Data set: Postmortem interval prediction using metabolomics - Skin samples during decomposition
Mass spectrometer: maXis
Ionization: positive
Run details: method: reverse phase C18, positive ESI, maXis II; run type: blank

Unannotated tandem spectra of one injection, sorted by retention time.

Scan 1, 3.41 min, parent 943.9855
Peak m/z|Rel. Int. %
846.4761|100
337.0644|98
433.0534|98
743.0615|94
337.1103|75
699.4171|74
625.1668|69
592.7626|68
382.3428|65
338.1140|63

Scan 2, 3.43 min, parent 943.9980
Peak m/z|Rel. Int. %
944.0028|100
300.1485|22
460.1065|17
229.9216|16
259.0763|15
910.0651|15
444.8790|15
315.0028|14
896.7470|13
337.0720|13

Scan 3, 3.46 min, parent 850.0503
Peak m/z|Rel. Int. %
808.0074|100
807.9299|52
850.0486|33
675.9971|32
337.1104|30
281.1398|23
325.9151|22
675.9195|21
319.9454|21
811.2836|20

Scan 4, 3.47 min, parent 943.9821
Peak m/z|Rel. Int. %
265.1454|100
337.1147|90
398.7194|83
453.1657|83
315.0518|78
759.4935|74
338.1156|72
513.0450|71
732.6342|71
301.0568|68

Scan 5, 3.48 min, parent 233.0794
Peak m/z|Rel. Int. %
233.0765|100
106.0448|17
209.0646|14
163.0771|11
143.0372|9
172.1400|6
163.0498|6
215.0389|6
209.9433|6
217.2527|4

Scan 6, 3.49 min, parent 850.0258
Peak m/z|Rel. Int. %
808.0095|100
808.9987|35
675.9835|30
329.9392|27
261.1197|25
411.9531|21
338.1037|20
245.9317|20
396.9261|19
433.0387|18

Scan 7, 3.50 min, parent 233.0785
Peak m/z|Rel. Int. %
233.0777|100
206.9825|12
105.0342|9
160.9266|9
215.0126|6
196.0645|6
129.0572|5
160.9930|5

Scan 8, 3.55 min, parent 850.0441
Peak m/z|Rel. Int. %
807.9996|100
807.9564|52
337.0558|29
809.0038|28
337.1059|27
319.9066|26
149.0600|26
807.8056|23
329.9821|20
366.1429|20

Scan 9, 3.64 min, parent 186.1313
Peak m/z|Rel. Int. %
163.1166|100
186.1283|37
181.1293|23
163.0856|13
164.1139|9
145.0963|8
127.0937|7
159.9671|7
167.1176|7
182.9375|7

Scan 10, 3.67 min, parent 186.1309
Peak m/z|Rel. Int. %
163.1154|100
186.1305|74
181.1234|45
127.0899|24
99.0631|9
90.9480|8
181.0871|8
145.1098|7
145.0996|7
163.0758|7

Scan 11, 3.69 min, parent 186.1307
Peak m/z|Rel. Int. %
163.1163|100
186.1310|94
181.1300|49
163.0807|19
164.1136|17
128.1005|13
127.0906|10
174.0939|9
142.9910|6
105.0315|6

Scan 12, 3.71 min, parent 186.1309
Peak m/z|Rel. Int. %
186.1310|100
163.1131|83
181.1249|47
145.1028|13
164.1175|12
127.0968|8
99.0622|8
146.0876|6
175.1084|6
79.0155|6

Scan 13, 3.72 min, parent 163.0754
Peak m/z|Rel. Int. %
163.0721|100
105.0390|29
86.0055|14
145.0834|9

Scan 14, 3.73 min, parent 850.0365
Peak m/z|Rel. Int. %
808.0128|100
808.9804|44
228.9099|29
675.9792|29
348.9726|28
233.0734|27
249.8931|27
365.1155|27
655.9727|24
807.9055|24

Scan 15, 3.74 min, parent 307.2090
Peak m/z|Rel. Int. %
181.0485|100
289.2596|85
305.1588|81
180.0094|70
273.1367|70
239.1064|63
287.0045|63
265.0163|59
283.0046|53

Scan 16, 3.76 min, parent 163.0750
Peak m/z|Rel. Int. %
105.0344|100
139.0750|64
105.0183|50
145.0830|47
122.0260|43
106.0292|39
145.1015|37

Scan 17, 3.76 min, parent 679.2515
Peak m/z|Rel. Int. %
365.1357|100
337.1013|46
366.1410|15
338.1151|7
365.0411|5

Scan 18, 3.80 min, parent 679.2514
Peak m/z|Rel. Int. %
365.1364|100
337.1054|51
366.1404|20
338.1019|7

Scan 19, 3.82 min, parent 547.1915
Peak m/z|Rel. Int. %
337.1038|100
338.1155|50
337.0190|15
157.0825|9
234.0976|9
276.9886|9
367.1298|9
337.0550|7
509.2494|7
383.1613|6

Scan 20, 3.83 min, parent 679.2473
Peak m/z|Rel. Int. %
365.1355|100
337.1037|64
366.1390|30
338.1034|12

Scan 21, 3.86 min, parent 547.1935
Peak m/z|Rel. Int. %
337.1090|100
338.1073|25
133.9668|21
337.0365|14
369.8770|14
195.1359|13
234.0707|12
236.9605|12
456.8940|12
149.0548|11

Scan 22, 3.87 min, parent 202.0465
Peak m/z|Rel. Int. %
202.0464|100
167.1136|12
87.0313|10
161.0781|8
160.1456|8
162.0334|7
187.9632|5
199.8914|3

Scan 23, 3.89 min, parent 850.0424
Peak m/z|Rel. Int. %
808.0115|100
850.0363|52
809.0149|47
807.8933|45
249.1555|28
245.9102|27
183.9494|26
675.9975|25
293.1308|25
407.0551|24

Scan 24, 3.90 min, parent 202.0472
Peak m/z|Rel. Int. %
202.0474|100
200.0933|14
183.1359|11
200.0149|11
114.0968|11
139.1316|11
132.9508|3

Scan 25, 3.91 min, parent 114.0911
Peak m/z|Rel. Int. %
114.0884|100
113.9618|38
114.0574|19
114.4672|5

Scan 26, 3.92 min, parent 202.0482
Peak m/z|Rel. Int. %
202.0475|100
184.8923|8
134.9819|8
198.0148|8
185.0196|7
196.9994|7
200.0917|7
106.0455|6
177.9576|6
169.0781|6

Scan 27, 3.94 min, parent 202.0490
Peak m/z|Rel. Int. %
202.0509|100
188.1280|15
129.0673|11
168.9851|11
185.0732|10
194.0083|10
167.0392|9

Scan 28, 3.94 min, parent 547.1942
Peak m/z|Rel. Int. %
337.1051|100
233.0829|24
338.0824|18
337.0247|18
365.1345|15
339.1086|14
338.1166|13
229.9161|13
336.9832|12
235.0509|10

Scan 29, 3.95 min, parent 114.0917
Peak m/z|Rel. Int. %
114.0908|100
98.1422|7

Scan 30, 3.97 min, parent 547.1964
Peak m/z|Rel. Int. %
337.1034|100
233.0890|31
337.0285|23
338.0808|15
305.0550|13
421.1071|12
399.0284|11
426.9362|10
357.1858|10
321.9336|9
